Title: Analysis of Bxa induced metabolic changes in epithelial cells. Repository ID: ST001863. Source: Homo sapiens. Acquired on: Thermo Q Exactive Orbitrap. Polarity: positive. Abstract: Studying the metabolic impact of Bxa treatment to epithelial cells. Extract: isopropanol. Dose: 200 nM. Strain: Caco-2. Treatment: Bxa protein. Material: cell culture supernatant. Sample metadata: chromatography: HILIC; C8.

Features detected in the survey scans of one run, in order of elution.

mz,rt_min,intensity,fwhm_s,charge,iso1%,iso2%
599.811,7.73,9.6e4,3,1,9,44
531.823,7.73,8.9e4,3,1,9,42
667.798,7.73,4.7e4,3,-,-,-
617.783,7.73,2.8e4,2,-,-,-
651.824,7.73,2.7e4,4,-,-,-
751.760,7.73,2.6e4,3,-,-,-
767.733,7.73,2.6e4,3,-,-,-
735.786,7.73,1.9e4,4,-,-,-
699.746,7.73,1.9e4,2,-,-,-
515.849,7.73,1.6e5,3,1,9,35
583.837,7.73,7.3e4,4,1,14,38
615.785,7.73,5.3e4,2,-,-,-
606.296,7.73,4.1e4,4,1,39,-
608.312,7.73,3.6e4,4,1,34,-
756.825,7.73,2.1e4,3,-,-,-
415.914,7.74,1.8e5,4,1,7,18
499.876,7.74,1.3e5,4,1,10,30
646.289,7.74,6.3e4,3,1,30,13
588.902,7.74,6.2e4,3,1,13,32
567.863,7.74,4.5e4,5,-,-,-
604.876,7.74,3.0e4,3,-,-,-
630.315,7.74,2.8e4,4,1,29,-
436.953,7.74,1.5e5,3,1,10,28
504.941,7.74,1.4e5,3,1,12,27
520.915,7.74,6.9e4,2,1,11,32
672.863,7.74,4.2e4,3,-,-,-
593.967,7.74,2.4e4,2,-,-,-
703.368,7.74,2.0e4,3,1,41,-
151.951,7.74,2.0e4,4,-,-,-
740.851,7.74,1.9e4,3,-,-,-
572.928,7.75,6.2e4,3,1,13,27
121.069,7.75,6.1e4,5,-,-,-
546.354,7.75,5.2e4,4,1,38,-
510.006,7.75,5.0e4,2,-,-,-
656.890,7.75,3.9e4,3,-,-,-
719.342,7.75,3.4e4,2,1,32,-
661.955,7.75,2.6e4,3,-,-,-
640.916,7.75,2.5e4,4,-,-,-
199.973,7.75,1.9e4,4,-,-,-
488.967,7.76,1.2e5,3,1,11,20
494.032,7.76,8.7e4,3,1,15,20
483.901,7.76,6.2e4,6,-,-,-
562.020,7.76,5.1e4,3,1,16,23
577.994,7.76,4.9e4,3,1,13,36
645.981,7.76,3.4e4,3,-,-,-
618.258,7.76,2.0e4,3,1,28,-
247.991,7.76,9.6e4,5,-,-,-
478.058,7.76,6.7e4,3,1,16,16
399.940,7.76,5.8e4,5,-,-,-
556.954,7.76,3.8e4,3,-,-,-
630.007,7.76,2.5e4,3,-,-,-
467.927,7.76,2.1e4,4,-,-,-
582.296,7.77,1.5e5,3,1,26,6
584.312,7.77,3.8e4,4,1,31,-
546.046,7.77,3.2e4,3,-,-,-
315.978,7.77,1.5e5,5,1,7,8
472.993,7.77,5.4e4,4,1,12,12
551.889,7.77,2.0e4,7,-,-,-
457.019,7.77,1.9e4,4,-,-,-
389.031,7.78,9.6e4,4,1,9,8
644.273,7.78,5.8e4,3,1,32,-
717.326,7.78,4.1e4,3,1,34,-
305.070,7.78,4.0e4,4,-,-,-
462.084,7.78,3.5e4,3,-,-,-
265.923,7.78,3.2e4,4,-,-,-
490.925,7.78,2.3e4,3,-,-,-
383.966,7.78,1.9e4,4,-,-,-
417.872,7.78,1.9e4,3,-,-,-
544.339,7.78,1.8e5,4,1,27,-
338.976,7.78,6.8e4,3,-,-,-
406.964,7.78,5.2e4,3,-,-,-
474.951,7.78,3.3e4,3,-,-,-
458.977,7.78,2.9e4,4,-,-,-
480.016,7.78,2.6e4,3,-,-,-
401.898,7.78,2.4e4,4,-,-,-
100.076,7.78,2.4e4,22,-,-,-
232.017,7.78,2.1e4,9,-,-,-
548.004,7.78,2.1e4,3,-,-,-
323.002,7.79,1.7e5,3,1,7,15
548.312,7.79,8.4e4,3,1,28,-
333.911,7.79,6.1e4,4,-,-,-
628.299,7.79,5.5e4,3,1,25,-
701.352,7.79,5.4e4,3,1,35,-
464.042,7.79,3.4e4,3,-,-,-
532.030,7.79,1.8e4,3,-,-,-
307.028,7.80,1.5e5,3,1,6,6
390.990,7.80,8.9e4,3,1,8,16
510.356,7.80,5.5e4,3,1,27,-
335.013,7.80,2.5e4,4,-,-,-
385.924,7.80,2.1e4,6,-,-,-
612.325,7.80,2.0e4,3,-,-,-
685.378,7.80,1.8e4,3,-,-,-
317.937,7.80,1.2e5,4,1,7,14
375.016,7.80,7.3e4,3,1,9,8
308.986,7.80,7.2e4,3,-,-,-
249.949,7.80,6.1e4,4,-,-,-
233.975,7.80,3.9e4,4,-,-,-
319.040,7.80,2.7e4,6,-,-,-
450.027,7.80,2.6e4,3,-,-,-
687.336,7.80,2.3e4,2,-,-,-
469.886,7.80,1.8e4,3,-,-,-
176.092,7.81,1.4e5,3,1,9,-
297.058,7.81,1.2e5,6,1,8,9
293.012,7.81,9.4e4,3,1,8,6
320.076,7.81,5.6e4,4,1,13,-
291.054,7.81,5.4e4,4,-,-,-
376.974,7.81,4.1e4,3,-,-,-
448.068,7.81,2.7e4,3,-,-,-
434.053,7.81,2.3e4,3,-,-,-
324.960,7.81,2.2e4,3,-,-,-
392.948,7.81,2.0e4,3,-,-,-
443.003,7.81,1.9e4,5,-,-,-
232.058,7.81,1.1e5,3,1,8,8
196.868,7.81,5.1e4,4,-,-,-
277.038,7.81,4.6e4,3,-,-,-
266.152,7.81,4.4e4,9,-,-,-
361.000,7.81,4.2e4,3,-,-,-
88.039,7.81,3.2e4,3,-,-,-
359.042,7.81,2.5e4,4,-,-,-
146.118,7.81,2.0e4,3,-,-,-
212.842,7.81,2.0e4,4,-,-,-
301.963,7.82,9.8e4,5,-,-,-
172.094,7.82,8.8e4,6,1,7,-
558.296,7.82,7.3e4,3,1,30,-
180.894,7.82,5.4e4,4,-,-,-
188.068,7.82,4.8e4,7,-,-,-
542.323,7.82,2.6e4,4,1,26,-
142.939,7.82,2.0e4,4,-,-,-
164.920,7.82,2.0e4,9,-,-,-
323.893,7.82,1.9e4,3,-,-,-
345.026,7.82,1.8e4,3,-,-,-
307.919,7.82,1.8e4,3,-,-,-
150.112,7.83,1.4e5,8,1,7,-
164.128,7.83,7.1e4,3,-,-,-
546.296,7.83,4.1e4,4,1,29,-
285.989,7.83,4.1e4,5,-,-,-
691.310,7.83,2.2e4,4,-,-,-
437.207,7.83,2.2e4,10,-,-,-
218.001,7.83,1.8e4,4,-,-,-
661.321,7.84,4.9e4,3,1,31,-
645.347,7.84,2.9e4,3,1,30,-
677.295,7.84,2.5e4,2,1,31,-
391.285,7.84,2.5e4,23,-,-,-
369.950,7.84,2.0e4,5,-,-,-
520.340,7.84,6.3e4,4,1,29,-
675.336,7.84,5.3e4,3,1,37,-
123.055,7.84,4.9e4,4,-,-,-
537.298,7.84,2.6e4,4,-,-,-
255.098,7.85,1.0e5,3,1,10,-
659.362,7.85,4.7e4,4,-,-,-
508.340,7.85,3.5e4,3,1,32,-
158.964,7.85,3.0e4,6,-,-,-
104.107,7.85,2.9e4,4,-,-,-
90.977,7.85,2.7e4,7,-,-,-
618.258,7.86,6.1e4,4,1,22,-
241.204,7.86,3.4e4,3,2,31,-
378.901,7.86,1.8e4,3,-,-,-
602.284,7.86,1.6e5,4,1,29,-
226.952,7.86,8.1e4,4,-,-,-
171.085,7.87,1.2e5,9,1,8,-
645.326,7.87,3.7e4,2,1,28,-
670.271,7.87,3.0e4,3,1,27,-
727.350,7.87,2.1e4,3,1,28,-
586.310,7.88,1.8e5,3,1,28,4
629.352,7.88,5.6e4,2,1,33,-
654.297,7.88,4.0e4,2,1,35,-
697.339,7.88,3.5e4,2,1,34,-
194.118,7.88,3.0e4,8,-,-,-
244.154,7.88,2.8e4,3,-,-,-
345.005,7.88,2.7e4,4,-,-,-
148.097,7.88,1.2e5,3,1,5,-
359.021,7.88,5.1e4,8,-,-,-
300.004,7.88,3.4e4,15,-,-,-
421.943,7.88,2.0e4,3,-,-,-
120.102,7.89,1.4e5,3,-,-,-
532.281,7.89,9.0e4,4,1,26,-
291.033,7.89,2.7e4,5,-,-,-
374.995,7.89,2.4e4,5,-,-,-
480.959,7.89,2.2e4,7,-,-,-
301.942,7.89,8.2e4,4,-,-,-
360.958,7.89,2.7e4,4,-,-,-
412.972,7.89,2.7e4,5,-,-,-
346.982,7.89,2.6e4,6,-,-,-
584.294,7.89,2.5e4,3,1,26,-
470.050,7.89,2.2e4,7,-,-,-
317.916,7.89,2.1e4,3,-,-,-
530.359,7.89,1.8e4,3,-,-,-
285.968,7.90,1.9e5,8,-,-,-
516.307,7.90,1.1e5,4,1,25,-
396.998,7.90,5.1e4,7,-,-,-
576.015,7.90,4.9e4,6,-,-,-
464.985,7.90,4.0e4,7,-,-,-
217.980,7.90,2.8e4,7,-,-,-
591.989,7.90,2.6e4,5,-,-,-
520.280,7.90,2.0e4,4,-,-,-
532.973,7.90,1.9e4,8,-,-,-
508.377,7.90,4.7e4,3,1,25,-
343.047,7.90,4.6e4,10,-,-,-
160.108,7.90,3.1e4,3,-,-,-
151.991,7.90,2.6e4,6,-,-,-
581.080,7.90,2.2e4,5,-,-,-
344.984,7.91,1.8e5,5,1,8,-
619.057,7.91,8.2e4,6,1,17,-
508.027,7.91,6.2e4,6,-,-,-
678.073,7.91,4.7e4,4,1,21,13
635.031,7.91,4.4e4,5,1,20,-
402.063,7.91,4.0e4,6,-,-,-
524.001,7.91,3.5e4,5,-,-,-
454.077,7.91,2.8e4,8,-,-,-
692.110,7.91,2.4e4,5,-,-,-
522.064,7.91,2.0e4,7,-,-,-
632.591,7.91,1.8e4,5,-,-,-
440.040,7.92,1.2e5,5,-,-,-
388.026,7.92,1.1e5,4,-,-,-
276.997,7.92,9.1e4,4,1,7,15
483.082,7.92,7.2e4,4,1,17,-
456.014,7.92,4.1e4,4,-,-,-
567.044,7.92,4.0e4,5,1,18,15
730.087,7.92,3.9e4,5,1,27,-
497.119,7.92,3.2e4,6,-,-,-
499.056,7.92,2.1e4,3,-,-,-
564.604,7.92,1.9e4,4,-,-,-
649.068,7.92,1.9e4,6,-,-,-
610.086,7.92,1.8e4,3,-,-,-
721.115,7.92,1.8e4,4,-,-,-
578.138,7.92,1.4e5,4,1,18,-
662.099,7.92,1.2e5,5,1,20,6
551.070,7.92,1.0e5,5,1,13,-
482.325,7.92,9.1e4,3,1,25,-
594.112,7.92,6.7e4,4,1,20,-
705.141,7.92,5.1e4,4,1,30,-
275.059,7.92,5.1e4,7,-,-,-
228.196,7.92,3.8e4,17,-,-,-
504.307,7.92,3.0e4,4,1,33,-
167.965,7.92,2.9e4,6,-,-,-
654.112,7.92,2.5e4,4,-,-,-
556.617,7.92,2.1e4,4,-,-,-
604.086,7.93,1.9e4,6,-,-,-
598.598,7.93,1.8e4,4,-,-,-
424.066,7.93,1.8e5,6,1,12,-
535.096,7.93,1.7e5,5,-,-,-
689.167,7.93,9.6e4,4,1,21,-
565.106,7.93,3.7e4,7,1,16,-
773.129,7.93,3.4e4,5,-,-,-
335.106,7.93,2.6e4,4,-,-,-
357.082,7.94,5.7e4,4,-,-,-
381.024,7.94,8.8e4,7,-,-,-
435.058,7.94,7.4e4,3,1,16,-
449.011,7.94,5.8e4,6,-,-,-
84.911,7.94,3.7e4,4,-,-,-
389.974,7.94,2.8e4,5,-,-,-
782.100,7.94,2.7e4,6,1,17,-
457.040,7.94,2.3e4,3,-,-,-
646.125,7.95,1.8e5,5,1,17,4
603.083,7.95,1.1e5,6,-,-,-
492.053,7.95,1.1e5,6,1,11,-
560.041,7.95,5.4e4,6,-,-,-
367.992,7.95,5.3e4,5,-,-,-
314.040,7.95,4.3e4,6,-,-,-
671.071,7.95,4.1e4,6,1,17,-
676.136,7.95,3.9e4,6,1,19,-
687.044,7.95,2.4e4,6,-,-,-
536.099,7.95,2.4e4,5,-,-,-
744.123,7.95,2.1e4,2,-,-,-
612.132,7.95,1.9e4,3,2,46,-
620.119,7.95,1.9e4,4,-,-,-
482.361,7.96,7.0e4,3,1,30,-
202.006,7.96,6.2e4,7,-,-,-
714.113,7.96,5.5e4,6,1,24,-
757.155,7.96,5.4e4,4,1,23,-
386.089,7.96,5.1e4,8,-,-,-
633.094,7.96,2.9e4,7,-,-,-
608.148,7.96,2.5e4,6,-,-,-
590.611,7.96,2.1e4,3,2,41,-
247.140,7.97,1.2e5,3,1,10,-
504.343,7.97,3.8e4,3,1,26,-
628.028,7.97,2.4e4,6,-,-,-
383.966,7.97,1.8e4,4,-,-,-
90.091,7.97,7.8e4,4,-,-,-
520.317,7.97,2.1e4,3,-,-,-
516.999,7.97,2.0e4,7,-,-,-
120.102,7.98,1.4e5,4,1,5,-
468.309,7.99,8.4e4,4,1,27,-
490.291,7.99,7.4e4,3,1,27,-
558.278,7.99,3.1e4,3,1,26,-
250.178,7.99,2.7e4,11,-,-,-
526.432,7.99,2.0e4,12,-,-,-
438.379,7.99,2.0e4,12,-,-,-
405.969,7.99,1.9e4,9,-,-,-
226.952,8.00,7.7e4,4,-,-,-
506.265,8.00,6.2e4,3,1,24,-
172.094,8.00,5.0e4,9,-,-,-
158.092,8.00,3.6e4,3,-,-,-
399.251,8.00,3.0e4,19,1,23,-
242.926,8.00,5.8e4,4,-,-,-
482.406,8.00,2.5e4,13,-,-,-
146.980,8.01,3.7e4,11,-,-,-
266.152,8.01,3.3e4,9,-,-,-
228.069,8.01,2.1e4,41,-,-,-
218.139,8.01,2.0e4,6,-,-,-
163.133,8.01,1.1e5,41,-,-,-
106.086,8.01,9.3e4,6,-,-,-
144.982,8.01,7.5e4,11,-,-,-
176.029,8.02,3.1e4,5,-,-,-
358.037,8.02,2.0e4,3,-,-,-
410.050,8.02,2.0e4,3,-,-,-
299.020,8.03,1.3e5,4,1,6,-
314.994,8.03,8.3e4,3,-,-,-
342.063,8.03,5.8e4,3,1,10,-
254.136,8.03,4.3e4,3,-,-,-
131.118,8.03,1.4e5,3,1,6,-
114.091,8.03,5.8e4,4,-,-,-
344.021,8.03,5.5e4,4,-,-,-
231.033,8.03,5.3e4,4,-,-,-
396.035,8.03,3.3e4,4,-,-,-
372.073,8.03,2.9e4,4,-,-,-
247.007,8.03,2.3e4,4,-,-,-
270.110,8.03,2.0e4,3,-,-,-
195.123,8.03,2.0e4,18,-,-,-
439.077,8.03,1.8e4,2,-,-,-
328.047,8.04,1.6e5,4,1,8,-
263.096,8.04,9.4e4,5,-,-,-
271.952,8.04,5.7e4,5,-,-,-
189.069,8.04,5.1e4,7,-,-,-
453.344,8.04,2.9e4,3,2,48,-
412.305,8.04,2.9e4,4,2,54,-
590.062,8.04,2.1e4,3,-,-,-
134.118,8.04,2.9e4,4,-,-,-
374.032,8.04,2.6e4,3,-,-,-
493.049,8.04,2.3e4,3,-,-,-
495.007,8.04,1.9e4,3,-,-,-
344.042,8.04,1.8e4,3,-,-,-
300.979,8.05,1.8e5,3,1,5,7
425.061,8.05,4.7e4,4,-,-,-
508.059,8.05,4.1e4,3,-,-,-
316.953,8.05,3.6e4,3,-,-,-
151.951,8.05,3.5e4,4,-,-,-
397.993,8.05,3.0e4,3,-,-,-
427.019,8.05,2.8e4,3,-,-,-
345.005,8.05,2.7e4,4,-,-,-
175.119,8.05,2.6e4,5,-,-,-
605.073,8.05,2.6e4,3,-,-,-
261.043,8.05,2.4e4,4,-,-,-
345.979,8.05,2.3e4,3,-,-,-
547.020,8.05,2.3e4,3,-,-,-
522.075,8.05,2.3e4,3,-,-,-
248.965,8.05,2.2e4,3,-,-,-
552.086,8.05,1.8e4,3,-,-,-
352.992,8.05,1.8e4,4,-,-,-
330.005,8.05,1.7e5,3,-,-,-
177.025,8.05,1.1e5,4,-,-,-
217.017,8.05,1.1e5,3,-,-,-
135.977,8.05,9.3e4,3,-,-,-
192.999,8.05,8.9e4,3,-,-,-
358.058,8.05,7.5e4,3,-,-,-
382.019,8.05,6.9e4,3,-,-,-
232.991,8.05,6.6e4,3,-,-,-
342.026,8.05,6.1e4,3,-,-,-
76.039,8.05,6.1e4,4,-,-,-
387.027,8.05,5.4e4,3,-,-,-
329.031,8.05,4.9e4,4,-,-,-
479.033,8.05,4.8e4,3,-,-,-
468.067,8.05,4.1e4,3,-,-,-
274.039,8.05,4.1e4,3,-,-,-
439.040,8.05,3.9e4,3,-,-,-
208.973,8.05,3.0e4,4,-,-,-
536.054,8.05,2.7e4,3,-,-,-
158.118,8.05,2.6e4,23,-,-,-
633.068,8.05,2.2e4,3,-,-,-
415.079,8.05,2.1e4,4,-,-,-
420.980,8.05,2.0e4,3,-,-,-
313.000,8.05,1.9e4,4,-,-,-
455.014,8.05,1.8e4,3,-,-,-
371.053,8.06,1.4e5,3,1,8,-
133.061,8.06,1.2e5,3,1,4,-
255.978,8.06,1.0e5,5,-,-,-
411.045,8.06,9.8e4,3,1,9,-
358.000,8.06,4.1e4,3,-,-,-
576.047,8.06,3.9e4,3,-,-,-
155.043,8.06,3.5e4,2,-,-,-
290.013,8.06,2.8e4,3,-,-,-
565.081,8.06,2.7e4,2,-,-,-
455.072,8.06,2.5e4,3,-,-,-
450.006,8.06,2.3e4,3,-,-,-
124.087,8.06,2.0e4,8,-,-,-
231.116,8.06,1.9e4,25,-,-,-
428.074,8.06,1.9e4,3,-,-,-
523.059,8.06,1.9e4,3,-,-,-
569.433,8.07,3.8e4,5,1,44,-
426.045,8.07,1.9e4,4,-,-,-
289.293,8.07,5.9e4,22,-,-,-
125.986,8.07,2.4e4,18,-,-,-
482.083,8.08,3.3e4,3,-,-,-
453.056,8.08,3.2e4,3,-,-,-
550.070,8.08,2.3e4,3,-,-,-
385.069,8.08,1.6e5,2,1,10,-
401.042,8.08,5.2e4,2,-,-,-
372.016,8.08,4.1e4,2,-,-,-
185.115,8.08,1.8e4,11,-,-,-
356.042,8.09,8.6e4,2,-,-,-
